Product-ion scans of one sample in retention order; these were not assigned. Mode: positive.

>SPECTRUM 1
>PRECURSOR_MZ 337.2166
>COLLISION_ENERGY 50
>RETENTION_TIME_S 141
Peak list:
[102.0913 100]
[81.0695 60]
[224.4038 45]
[87.2089 40]
[100.2407 39]
[59.7226 39]
[72.4237 38]
[167.9586 38]
[96.6550 35]
//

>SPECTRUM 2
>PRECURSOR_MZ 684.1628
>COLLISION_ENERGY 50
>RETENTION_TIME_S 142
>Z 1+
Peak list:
[521.1389 100]
[594.1705 59]
[638.1632 21]
[612.1804 17]
[579.1462 16]
[656.1766 16]
[498.1516 15]
[459.7810 13]
[222.9293 12]
[273.7180 11]
[497.6778 11]
[413.0306 11]
//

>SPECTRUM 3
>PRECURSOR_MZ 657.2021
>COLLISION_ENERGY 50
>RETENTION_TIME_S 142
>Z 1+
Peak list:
[304.2905 100]
[85.3814 90]
[246.4958 86]
//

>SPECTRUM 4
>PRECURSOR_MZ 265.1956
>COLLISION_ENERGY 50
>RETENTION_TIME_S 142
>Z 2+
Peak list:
[102.0912 100]
[123.1169 32]
[81.0700 26]
[346.2242 19]
[146.1172 15]
[265.1937 14]
[74.1658 14]
[228.0260 12]
[132.2714 12]
[59.6928 11]
[108.4436 11]
[120.8939 11]
[68.1974 11]
[88.9075 11]
[89.5327 11]
//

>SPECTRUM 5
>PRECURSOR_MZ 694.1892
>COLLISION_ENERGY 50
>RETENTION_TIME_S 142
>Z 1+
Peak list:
[616.1797 100]
[557.1647 73]
[498.1503 44]
[358.2545 41]
[497.1398 39]
[150.1037 34]
[126.8880 33]
[346.3900 33]
[197.8080 31]
[362.0863 31]
[446.3152 30]
[345.3783 30]
[234.8200 30]
[474.2094 29]
[199.9837 27]
//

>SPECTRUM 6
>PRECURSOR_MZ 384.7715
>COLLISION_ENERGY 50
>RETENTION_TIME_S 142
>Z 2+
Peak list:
[102.0914 100]
[250.2342 25]
[230.5223 23]
[253.6567 23]
[347.0965 23]
[247.2319 22]
[114.8889 22]
[298.7652 21]
//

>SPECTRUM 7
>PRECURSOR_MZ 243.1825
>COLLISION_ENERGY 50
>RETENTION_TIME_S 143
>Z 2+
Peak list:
[102.0912 100]
[123.1169 25]
[302.1959 23]
[81.0698 21]
[62.0599 16]
[243.1834 10]
[84.0807 9]
[424.3055 4]
[128.1071 3]
[58.0652 3]
//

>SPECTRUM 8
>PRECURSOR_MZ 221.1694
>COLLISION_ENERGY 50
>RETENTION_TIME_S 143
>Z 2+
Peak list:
[58.0650 100]
[102.0912 97]
[258.1707 48]
[123.1168 44]
[81.0698 42]
[221.1702 28]
[62.0601 25]
[84.0809 14]
[302.1975 9]
[380.2783 9]
[94.1441 8]
[184.2303 7]
//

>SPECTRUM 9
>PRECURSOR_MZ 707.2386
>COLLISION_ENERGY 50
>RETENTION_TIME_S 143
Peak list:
[275.0221 100]
[149.0938 94]
[100.2550 94]
//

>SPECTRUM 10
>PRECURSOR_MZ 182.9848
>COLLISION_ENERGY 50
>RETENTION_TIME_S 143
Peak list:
[51.8042 100]
[171.4567 99]
[170.9377 99]
[66.3951 97]
[88.7959 95]
[117.6715 92]
[102.1801 89]
//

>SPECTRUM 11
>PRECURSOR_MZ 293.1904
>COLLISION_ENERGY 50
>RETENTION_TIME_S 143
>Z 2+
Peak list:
[102.0913 100]
[123.1163 46]
[202.1064 40]
[145.0493 39]
[193.1391 33]
[81.0699 30]
[84.0809 23]
[402.2142 15]
[62.0600 12]
[302.1947 11]
[423.1427 9]
[420.0410 8]
[259.9647 8]
[179.3939 7]
[119.1530 7]
[440.0967 7]
[128.1065 7]
//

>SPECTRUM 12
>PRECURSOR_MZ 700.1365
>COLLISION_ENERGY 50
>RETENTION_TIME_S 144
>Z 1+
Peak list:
[437.8180 100]
[573.0380 90]
[150.2472 87]
[470.5212 84]
[118.6118 79]
[352.5147 77]
//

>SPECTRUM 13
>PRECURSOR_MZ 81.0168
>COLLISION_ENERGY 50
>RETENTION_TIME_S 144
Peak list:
[81.0169 100]
[65.9937 24]
[63.0067 12]
[45.0852 7]
//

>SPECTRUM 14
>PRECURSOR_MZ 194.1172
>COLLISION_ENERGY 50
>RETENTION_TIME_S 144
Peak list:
[135.0441 100]
[194.1169 28]
[107.0494 22]
[127.5762 19]
[57.1434 18]
[79.2524 17]
[90.4670 17]
//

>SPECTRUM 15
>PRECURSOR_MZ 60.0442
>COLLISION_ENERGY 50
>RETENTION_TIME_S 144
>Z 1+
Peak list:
[60.0443 100]
[43.0178 38]
[42.0338 1]
//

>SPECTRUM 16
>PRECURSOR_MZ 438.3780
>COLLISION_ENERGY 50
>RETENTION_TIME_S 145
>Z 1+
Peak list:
[89.0599 100]
[126.1118 68]
[78.4419 61]
[118.9860 57]
[80.5564 57]
//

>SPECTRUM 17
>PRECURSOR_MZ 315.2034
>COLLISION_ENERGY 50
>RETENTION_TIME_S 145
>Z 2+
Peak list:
[102.0913 100]
[123.1172 22]
[81.0701 18]
[84.0807 14]
[446.2425 10]
[246.1339 9]
[128.1075 6]
[169.3626 6]
[75.2895 5]
[429.4706 5]
[184.1727 5]
[320.3018 5]
[163.4885 5]
[101.2836 5]
[165.4834 5]
//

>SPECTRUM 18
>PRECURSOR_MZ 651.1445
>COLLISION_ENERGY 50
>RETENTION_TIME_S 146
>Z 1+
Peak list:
[615.1694 100]
[557.1630 58]
[497.1401 55]
[498.1506 41]
[483.1269 37]
[482.1175 33]
[541.1310 27]
[542.1392 26]
[651.1484 23]
[592.1321 20]
[600.1484 16]
[556.1593 14]
[616.1810 13]
[446.7231 9]
[257.8047 9]
[555.1513 9]
[438.7278 9]
//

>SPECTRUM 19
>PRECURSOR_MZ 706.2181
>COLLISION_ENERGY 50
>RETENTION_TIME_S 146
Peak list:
[557.1750 100]
[498.1443 96]
[616.1801 88]
[348.4175 80]
[175.0060 66]
//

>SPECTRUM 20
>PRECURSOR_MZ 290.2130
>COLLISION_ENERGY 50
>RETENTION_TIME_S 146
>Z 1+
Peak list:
[102.0910 100]
[83.7286 62]
[137.2463 60]
[83.1468 52]
[99.7699 51]
[58.8714 50]
[50.9753 50]
[50.4452 49]
//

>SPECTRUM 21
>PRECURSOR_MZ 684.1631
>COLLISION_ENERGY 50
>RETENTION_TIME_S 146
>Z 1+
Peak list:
[521.1404 100]
[594.1696 57]
[498.1530 30]
[638.1621 23]
[548.5480 17]
//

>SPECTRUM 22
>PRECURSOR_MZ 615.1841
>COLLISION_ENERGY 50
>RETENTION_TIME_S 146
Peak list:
[615.1840 100]
[497.1547 79]
[556.1699 65]
[496.1496 41]
[557.1617 21]
[498.1500 18]
[482.1334 12]
[481.1272 12]
[495.1445 8]
[468.1183 6]
[483.1300 6]
[555.1664 5]
[75.0274 4]
[469.1177 4]
[326.7549 4]
[450.0263 3]
//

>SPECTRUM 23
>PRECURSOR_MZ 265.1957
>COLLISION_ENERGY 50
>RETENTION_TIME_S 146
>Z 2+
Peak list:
[102.0911 100]
[81.0699 33]
[123.1172 31]
[84.0814 23]
[146.1173 21]
[346.2230 19]
[62.0599 18]
[66.8176 15]
[56.2753 15]
[347.3897 15]
[237.5647 15]
[119.1614 15]
[475.3476 15]
[165.3070 13]
[347.3141 13]
[124.1076 12]
//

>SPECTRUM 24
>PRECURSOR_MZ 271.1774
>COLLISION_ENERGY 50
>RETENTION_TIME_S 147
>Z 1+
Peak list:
[58.0651 100]
[160.9478 62]
[54.8980 61]
[112.0682 53]
//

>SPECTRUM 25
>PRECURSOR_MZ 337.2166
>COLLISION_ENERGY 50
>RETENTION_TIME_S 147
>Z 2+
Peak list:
[102.0913 100]
[331.8334 52]
[123.1175 40]
[81.0700 38]
//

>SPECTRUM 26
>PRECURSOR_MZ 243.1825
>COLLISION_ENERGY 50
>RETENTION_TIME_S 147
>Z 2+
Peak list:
[102.0912 100]
[123.1168 26]
[302.1959 22]
[81.0697 19]
[62.0600 16]
[84.0806 9]
[243.1829 9]
[128.1071 4]
[58.0652 4]
[67.0544 3]
[424.3041 3]
//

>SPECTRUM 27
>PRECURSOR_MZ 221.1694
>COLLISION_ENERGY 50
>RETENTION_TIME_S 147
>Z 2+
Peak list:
[58.0650 100]
[102.0913 81]
[123.1168 52]
[258.1693 43]
[81.0697 38]
[62.0601 21]
[221.1698 17]
[84.0810 15]
[92.1862 6]
[67.0542 6]
[314.1612 5]
[50.6761 5]
[291.8094 5]
[151.2275 5]
[65.4348 5]
//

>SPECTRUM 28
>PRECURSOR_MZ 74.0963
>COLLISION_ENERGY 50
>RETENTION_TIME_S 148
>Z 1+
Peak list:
[45.8409 100]
//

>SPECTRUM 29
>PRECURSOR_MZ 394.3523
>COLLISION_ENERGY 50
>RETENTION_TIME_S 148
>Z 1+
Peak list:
[102.8161 100]
[89.0597 91]
[156.7256 89]
[51.4150 80]
//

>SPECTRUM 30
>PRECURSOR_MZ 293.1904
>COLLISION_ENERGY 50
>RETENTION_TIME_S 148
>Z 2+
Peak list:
[102.0913 100]
[202.1067 41]
[123.1164 38]
[81.0697 35]
[145.0494 27]
[193.1380 27]
[84.0810 16]
[402.2146 14]
[571.5099 8]
[293.1935 7]
[132.4009 7]
[101.0230 7]
[62.8774 6]
[79.6201 6]
[483.9104 6]
[288.6345 6]
[241.5888 5]
[91.4010 5]
//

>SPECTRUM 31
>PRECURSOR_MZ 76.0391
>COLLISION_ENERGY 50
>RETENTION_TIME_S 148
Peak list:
[76.0395 100]
[47.6034 26]
//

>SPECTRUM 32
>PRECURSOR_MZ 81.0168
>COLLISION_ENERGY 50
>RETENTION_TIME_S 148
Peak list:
[81.0169 100]
[65.9936 28]
[63.0065 9]
[54.0338 9]
[40.0182 8]
//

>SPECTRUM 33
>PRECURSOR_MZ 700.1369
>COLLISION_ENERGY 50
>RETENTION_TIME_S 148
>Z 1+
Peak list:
[100.1200 100]
[262.1083 94]
[453.4283 92]
[140.1013 77]
//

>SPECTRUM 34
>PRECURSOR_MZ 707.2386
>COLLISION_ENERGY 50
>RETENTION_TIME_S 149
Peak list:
[208.4205 100]
[140.5383 90]
[173.3559 86]
//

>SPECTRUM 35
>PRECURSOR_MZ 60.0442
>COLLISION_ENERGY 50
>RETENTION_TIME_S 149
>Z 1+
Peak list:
[60.0443 100]
[43.0178 38]
[42.0338 2]
//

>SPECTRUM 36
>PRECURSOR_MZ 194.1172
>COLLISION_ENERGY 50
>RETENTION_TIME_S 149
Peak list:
[135.0442 100]
[194.1179 44]
[71.3046 22]
[114.7585 22]
[50.2146 22]
[144.5624 22]
[90.8058 21]
[72.5677 21]
[45.3185 20]
//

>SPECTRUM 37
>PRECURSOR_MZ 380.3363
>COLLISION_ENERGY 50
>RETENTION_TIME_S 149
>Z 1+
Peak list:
[257.4826 100]
[108.5684 95]
[149.1563 95]
[63.0188 93]
[75.6433 86]
[91.8126 86]
[78.0701 83]
[74.8427 79]
//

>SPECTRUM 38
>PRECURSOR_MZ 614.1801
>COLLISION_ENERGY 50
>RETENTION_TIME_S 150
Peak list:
[614.1801 100]
[555.1675 72]
[496.1541 65]
[495.1464 39]
[481.1318 11]
[480.1210 6]
[494.1385 4]
[465.1001 3]
[466.1061 3]
[479.1133 2]
//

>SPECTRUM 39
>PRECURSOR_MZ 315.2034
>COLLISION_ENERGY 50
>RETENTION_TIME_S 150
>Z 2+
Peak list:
[102.0912 100]
[81.0698 23]
[123.1161 22]
[446.2376 17]
[84.0807 15]
[246.1336 11]
[128.1077 7]
[67.0541 5]
[145.0501 5]
[232.5943 4]
[164.0210 4]
[606.3748 4]
[363.3881 4]
[83.6976 4]
[67.3692 4]
[334.4228 4]
//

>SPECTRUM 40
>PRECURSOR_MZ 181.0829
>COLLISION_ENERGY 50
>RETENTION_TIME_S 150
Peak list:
[45.0448 100]
[127.5893 63]
[66.4135 61]
[59.7941 60]
[101.4196 59]
[41.6845 58]
[54.3416 58]
[91.1978 55]
[136.7725 51]
//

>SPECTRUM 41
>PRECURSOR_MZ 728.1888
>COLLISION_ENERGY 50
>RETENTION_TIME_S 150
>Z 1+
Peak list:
[521.1397 100]
[594.1682 81]
[656.1623 26]
[498.1527 21]
[638.1572 15]
[497.1428 14]
[557.1573 13]
[101.0967 13]
[392.2610 13]
[200.2128 13]
[297.8986 12]
//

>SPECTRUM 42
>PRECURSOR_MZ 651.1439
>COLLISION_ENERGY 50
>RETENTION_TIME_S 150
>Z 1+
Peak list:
[615.1708 100]
[483.1284 66]
[557.1650 63]
[497.1416 62]
[542.1417 52]
[482.1217 47]
[498.1517 44]
[541.1307 30]
[592.1304 26]
[616.1892 24]
//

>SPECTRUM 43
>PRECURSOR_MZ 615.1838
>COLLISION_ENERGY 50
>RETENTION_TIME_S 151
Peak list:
[615.1838 100]
[497.1555 81]
[556.1709 77]
[496.1500 59]
[498.1506 20]
[482.1342 19]
[557.1645 18]
[481.1272 14]
[495.1464 9]
[483.1280 7]
[468.1061 5]
[555.1715 4]
[146.8724 3]
//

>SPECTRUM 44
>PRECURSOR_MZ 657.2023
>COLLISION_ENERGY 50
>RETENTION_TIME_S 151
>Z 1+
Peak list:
[78.4733 100]
[127.3632 92]
[95.4772 90]
[236.9074 88]
[498.1446 84]
[89.8428 79]
//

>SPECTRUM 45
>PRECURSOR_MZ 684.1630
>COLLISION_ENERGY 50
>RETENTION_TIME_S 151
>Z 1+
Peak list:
[521.1412 100]
[594.1725 53]
[235.0686 41]
[90.1036 36]
//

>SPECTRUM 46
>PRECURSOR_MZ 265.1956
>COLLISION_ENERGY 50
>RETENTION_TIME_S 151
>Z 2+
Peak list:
[102.0912 100]
[346.2219 34]
[81.0699 31]
[62.0599 30]
[95.2048 29]
[84.0809 22]
[95.1973 22]
[232.3299 22]
[203.8459 21]
[294.9240 20]
[117.7363 20]
[82.1227 18]
[277.9516 18]
//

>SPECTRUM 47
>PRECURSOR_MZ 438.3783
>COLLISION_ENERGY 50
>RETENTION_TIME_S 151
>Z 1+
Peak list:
[89.0595 100]
[345.9784 67]
[176.1929 61]
[89.9982 54]
[51.0554 54]
//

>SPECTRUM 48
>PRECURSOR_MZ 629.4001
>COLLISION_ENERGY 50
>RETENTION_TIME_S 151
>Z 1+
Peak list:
[102.0914 100]
[84.0810 26]
[629.3945 24]
[81.0698 17]
[246.1328 11]
//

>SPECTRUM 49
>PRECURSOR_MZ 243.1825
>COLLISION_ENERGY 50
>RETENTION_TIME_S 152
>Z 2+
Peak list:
[102.0912 100]
[123.1166 26]
[302.1960 21]
[81.0699 21]
[62.0600 16]
[243.1829 11]
[84.0807 9]
[128.1072 4]
[58.0651 4]
[103.0949 4]
[424.3061 4]
[67.0544 3]
[95.0853 3]
//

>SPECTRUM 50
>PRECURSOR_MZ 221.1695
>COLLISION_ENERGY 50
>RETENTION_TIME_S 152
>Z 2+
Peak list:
[102.0912 100]
[58.0650 98]
[123.1169 73]
[81.0699 42]
[258.1704 40]
[62.0601 26]
[221.1710 23]
[84.0809 13]
[395.1094 12]
[79.9799 10]
[59.7980 10]
[98.1746 10]
[69.2713 10]
[175.7051 10]
[142.0322 9]
//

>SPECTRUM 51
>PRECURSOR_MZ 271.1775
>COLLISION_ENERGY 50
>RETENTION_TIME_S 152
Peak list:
[58.0651 100]
[145.9264 52]
[59.9965 47]
[111.3991 41]
//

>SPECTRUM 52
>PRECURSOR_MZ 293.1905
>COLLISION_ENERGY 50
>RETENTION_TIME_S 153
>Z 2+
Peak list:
[102.0912 100]
[123.1165 49]
[202.1067 47]
[81.0699 39]
[84.0809 20]
[145.0495 19]
[193.1385 16]
[62.0602 11]
[95.0867 11]
[428.5508 11]
[402.2153 10]
[160.8648 10]
[443.7257 9]
[290.5086 9]
[95.1615 8]
[251.0684 8]
[277.9694 8]
[120.1538 8]
//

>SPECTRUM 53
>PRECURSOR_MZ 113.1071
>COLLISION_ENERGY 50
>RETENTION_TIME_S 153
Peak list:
[113.1072 100]
[43.5285 7]
//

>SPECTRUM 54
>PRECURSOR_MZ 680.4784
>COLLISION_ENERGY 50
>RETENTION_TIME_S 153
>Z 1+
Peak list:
[513.5235 100]
[452.6294 78]
[393.2096 78]
[94.6220 76]
[386.2303 75]
//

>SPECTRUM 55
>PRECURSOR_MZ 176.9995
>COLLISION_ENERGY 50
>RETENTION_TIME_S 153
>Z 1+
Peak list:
[40.9613 100]
[44.6042 28]
[155.7412 28]
[113.0633 26]
[82.7417 24]
[47.0757 24]
//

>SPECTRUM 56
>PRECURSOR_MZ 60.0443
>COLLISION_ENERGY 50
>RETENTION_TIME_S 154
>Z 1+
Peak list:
[60.0443 100]
[43.0178 36]
[42.0337 1]
//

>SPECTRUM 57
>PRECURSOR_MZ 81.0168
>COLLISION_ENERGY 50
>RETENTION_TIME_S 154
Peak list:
[81.0168 100]
[65.9933 16]
[71.2017 9]
//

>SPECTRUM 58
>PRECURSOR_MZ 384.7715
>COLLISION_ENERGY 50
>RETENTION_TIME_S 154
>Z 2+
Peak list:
[102.0915 100]
[585.3734 36]
[572.9141 33]
[132.1429 33]
[90.3586 32]
[173.3314 31]
[307.5052 31]
[584.9539 31]
[419.3702 30]
[123.1166 29]
[400.8936 29]
[219.9807 29]
[206.5849 28]
[198.6926 27]
[363.3475 26]
//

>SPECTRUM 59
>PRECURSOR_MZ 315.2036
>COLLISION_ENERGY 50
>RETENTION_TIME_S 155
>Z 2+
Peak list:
[102.0912 100]
[123.1165 22]
[81.0697 19]
[446.2390 16]
[84.0809 15]
[246.1332 9]
[145.0492 7]
[315.2043 5]
[128.1073 4]
[131.4224 4]
[166.8176 3]
[95.0854 3]
//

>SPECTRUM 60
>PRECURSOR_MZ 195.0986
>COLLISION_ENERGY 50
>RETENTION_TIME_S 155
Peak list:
[45.0335 100]
[89.0599 31]
[77.9601 13]
[77.9540 12]
//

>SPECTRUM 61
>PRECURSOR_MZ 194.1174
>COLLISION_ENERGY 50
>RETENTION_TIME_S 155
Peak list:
[135.0441 100]
[194.1181 68]
[70.8896 29]
[43.7931 28]
[89.6070 23]
//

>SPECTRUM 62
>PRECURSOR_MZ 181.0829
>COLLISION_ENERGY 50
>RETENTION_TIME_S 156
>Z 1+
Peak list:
[45.0447 100]
[103.5927 29]
[91.2917 25]
[66.6766 25]
[73.2198 24]
[77.6560 24]
[93.7541 22]
//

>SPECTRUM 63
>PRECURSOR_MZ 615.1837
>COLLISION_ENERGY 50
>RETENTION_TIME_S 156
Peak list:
[615.1822 100]
[497.1557 79]
[556.1694 72]
[496.1507 55]
[498.1506 19]
[557.1623 18]
[482.1326 18]
[467.1075 8]
[495.1419 7]
[481.1233 6]
[262.0782 5]
[470.1322 5]
[237.7513 4]
//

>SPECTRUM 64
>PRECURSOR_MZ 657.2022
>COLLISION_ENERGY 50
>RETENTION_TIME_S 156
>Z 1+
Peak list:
[279.0699 100]
[329.0491 95]
[335.9404 94]
[98.0109 92]
//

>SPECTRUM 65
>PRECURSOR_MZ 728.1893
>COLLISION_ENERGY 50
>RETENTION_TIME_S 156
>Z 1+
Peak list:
[521.1368 100]
[594.1727 72]
[612.1713 42]
[498.1433 41]
[134.1526 32]
[669.8164 30]
[139.1291 29]
[349.6645 29]
[523.8403 27]
//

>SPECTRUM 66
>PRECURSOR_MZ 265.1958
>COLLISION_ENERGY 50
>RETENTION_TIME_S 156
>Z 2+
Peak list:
[102.0915 100]
[81.0702 70]
[62.0600 40]
[68.4276 39]
[65.4356 34]
[139.1515 34]
//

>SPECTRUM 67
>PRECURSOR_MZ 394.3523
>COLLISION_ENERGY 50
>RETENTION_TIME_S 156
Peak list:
[89.0595 100]
[60.2412 54]
[159.7041 47]
//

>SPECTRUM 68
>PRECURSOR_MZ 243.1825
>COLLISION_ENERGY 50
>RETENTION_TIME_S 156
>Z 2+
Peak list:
[102.0912 100]
[123.1166 28]
[81.0697 20]
[302.1959 20]
[62.0599 18]
[84.0808 9]
[243.1825 8]
[128.1074 5]
[103.0950 3]
//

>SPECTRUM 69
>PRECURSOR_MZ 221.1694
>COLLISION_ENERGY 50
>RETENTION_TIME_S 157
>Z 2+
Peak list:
[58.0650 100]
[102.0912 89]
[123.1165 61]
[81.0700 46]
[62.0600 31]
[258.1694 29]
[221.1703 15]
[56.7456 13]
[140.1441 12]
[65.7548 10]
[352.7519 10]
[233.1636 10]
[308.6878 9]
[63.9276 9]
[50.1861 8]
//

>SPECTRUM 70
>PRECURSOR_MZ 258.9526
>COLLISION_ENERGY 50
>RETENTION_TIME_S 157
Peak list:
[167.0732 100]
[70.1874 71]
[53.5014 66]
[58.0655 64]
//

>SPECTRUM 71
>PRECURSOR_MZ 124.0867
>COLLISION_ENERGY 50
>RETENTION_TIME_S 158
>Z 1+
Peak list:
[124.0862 100]
[94.0532 87]
//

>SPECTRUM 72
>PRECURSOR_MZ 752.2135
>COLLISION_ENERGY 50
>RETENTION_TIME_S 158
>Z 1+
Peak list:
[616.1757 100]
[557.1627 79]
[498.1502 62]
[497.1414 43]
[483.1263 14]
[482.1180 6]
[468.1058 4]
//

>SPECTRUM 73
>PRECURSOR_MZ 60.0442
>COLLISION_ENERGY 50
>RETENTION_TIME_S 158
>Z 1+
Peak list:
[60.0443 100]
[43.0178 38]
[42.0337 1]
//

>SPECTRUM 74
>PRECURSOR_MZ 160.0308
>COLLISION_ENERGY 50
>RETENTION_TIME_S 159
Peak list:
[103.4007 100]
[52.0783 100]
[65.3925 92]
[66.2020 90]
[76.1594 88]
[58.2150 78]
//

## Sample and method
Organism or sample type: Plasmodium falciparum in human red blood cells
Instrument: Thermo Orbitrap Exploris 240
Strain: PfD7-GFP
Treatment: vehicle (DMSO)
Material: red blood cells
Health: infected
Time: 8 h
This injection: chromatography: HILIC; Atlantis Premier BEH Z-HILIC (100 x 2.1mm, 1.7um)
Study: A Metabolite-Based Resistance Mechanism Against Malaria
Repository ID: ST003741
